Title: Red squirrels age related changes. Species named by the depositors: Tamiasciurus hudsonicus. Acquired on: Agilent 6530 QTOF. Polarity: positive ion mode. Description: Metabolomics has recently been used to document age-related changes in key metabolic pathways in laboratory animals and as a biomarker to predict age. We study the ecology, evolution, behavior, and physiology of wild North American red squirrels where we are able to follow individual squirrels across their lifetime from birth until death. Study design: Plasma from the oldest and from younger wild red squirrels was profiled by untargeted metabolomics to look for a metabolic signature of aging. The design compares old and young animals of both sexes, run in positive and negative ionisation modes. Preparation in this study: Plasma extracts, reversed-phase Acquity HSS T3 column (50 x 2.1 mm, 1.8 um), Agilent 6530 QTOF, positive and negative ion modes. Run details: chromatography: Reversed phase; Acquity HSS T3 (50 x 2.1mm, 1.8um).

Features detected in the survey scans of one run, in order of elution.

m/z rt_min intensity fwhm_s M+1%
838.173 27.94 3.0e3 4 -
427.327 27.96 1.5e4 9 54
910.623 27.96 8.1e3 8 -
895.660 27.97 6.3e3 5 70
899.708 27.97 5.0e3 3 84
911.715 28.00 1.1e4 4 -
957.739 28.01 3.1e3 7 -
619.528 28.04 2.3e4 7 44
954.769 28.04 5.2e3 81 72
901.749 28.05 3.2e3 12 -
579.536 28.05 3.0e3 7 38
917.737 28.06 3.4e3 37 68
877.777 28.06 3.4e3 6 -
900.762 28.07 3.8e3 6 -
902.798 28.08 3.6e3 18 -
825.684 28.09 4.0e3 26 -
841.713 28.11 3.2e3 13 58
877.760 28.13 3.4e3 5 -
670.610 28.14 1.2e4 8 -
876.741 28.15 5.1e3 2 -
630.619 28.15 3.9e3 8 49
648.622 28.16 8.6e3 8 51
672.585 28.16 4.9e3 17 -
879.741 28.16 4.0e3 61 -
870.734 28.17 3.7e3 54 -
690.583 28.18 3.9e3 16 23
869.723 28.20 5.4e3 47 -
878.719 28.20 3.6e3 9 -
710.646 28.21 1.4e4 21 -
367.336 28.22 9.2e3 19 -
711.638 28.23 8.5e3 19 -
696.624 28.24 5.1e3 22 62
876.722 28.25 7.2e3 6 -
647.578 28.26 6.1e3 18 -
633.507 28.30 7.5e3 9 43
606.619 28.34 3.3e3 6 54
701.553 28.35 4.6e3 28 -
901.787 28.42 4.0e3 6 -
647.561 28.44 7.1e3 8 -
605.550 28.45 4.5e3 8 -
853.695 28.46 6.5e3 12 -
672.594 28.46 5.5e3 7 -
852.688 28.48 1.0e4 12 -
926.810 28.48 4.0e3 65 -
899.763 28.49 4.5e3 62 -
902.780 28.49 3.7e3 5 -
658.613 28.50 1.4e4 9 53
636.630 28.50 7.9e3 8 44
618.619 28.50 4.2e3 9 51
901.790 28.52 4.0e3 6 -
829.715 28.56 7.6e3 10 52
305.019 28.57 3.2e3 31 -
900.791 28.58 7.0e3 23 -
935.754 28.58 3.2e3 32 -
933.772 28.58 3.2e3 36 -
949.745 28.58 3.0e3 88 -
924.791 28.59 3.2e3 61 -
880.724 28.63 5.7e3 13 -
878.705 28.67 2.2e4 12 -
937.750 28.67 5.2e3 56 -
898.777 28.69 6.0e3 79 -
901.776 28.69 5.6e3 13 -
879.717 28.70 1.4e4 15 -
938.760 28.71 3.8e3 48 -
683.575 28.73 3.8e3 72 -
659.527 28.74 5.3e3 9 43
735.589 28.74 3.0e3 16 -
901.784 28.76 5.7e3 4 -
745.628 28.81 3.6e3 44 -
305.020 28.81 2.9e3 8 -
855.740 28.84 9.0e3 65 -
854.705 28.84 4.3e3 17 -
167.068 28.84 3.1e3 95 -
935.757 28.90 3.1e3 20 68
829.716 28.93 4.8e3 13 64
727.565 29.01 6.3e3 16 57
743.562 29.03 4.9e3 11 63
928.824 29.12 6.3e3 86 -
821.672 29.15 4.1e3 24 -
902.798 29.17 3.8e3 45 -
894.749 29.17 3.3e3 34 -
894.746 29.18 3.7e3 11 -
902.791 29.33 4.0e3 13 -
870.749 29.34 3.5e3 41 -
923.741 29.38 3.2e3 19 -
613.461 29.39 4.1e3 10 44
685.550 29.44 4.2e3 14 46
703.566 29.51 6.1e3 12 47
902.788 29.57 3.9e3 6 -
632.637 29.60 1.7e4 10 46
674.625 29.62 8.4e3 7 19
924.752 29.79 2.9e3 20 -
904.769 29.82 3.3e3 10 -
924.745 29.89 3.0e3 6 -
880.988 29.92 2.0e4 5 74
933.037 29.92 7.5e3 3 -
667.793 29.92 4.6e3 4 -
874.992 29.92 4.1e3 5 -
923.997 29.93 4.8e3 4 -
904.004 29.93 4.8e3 3 -
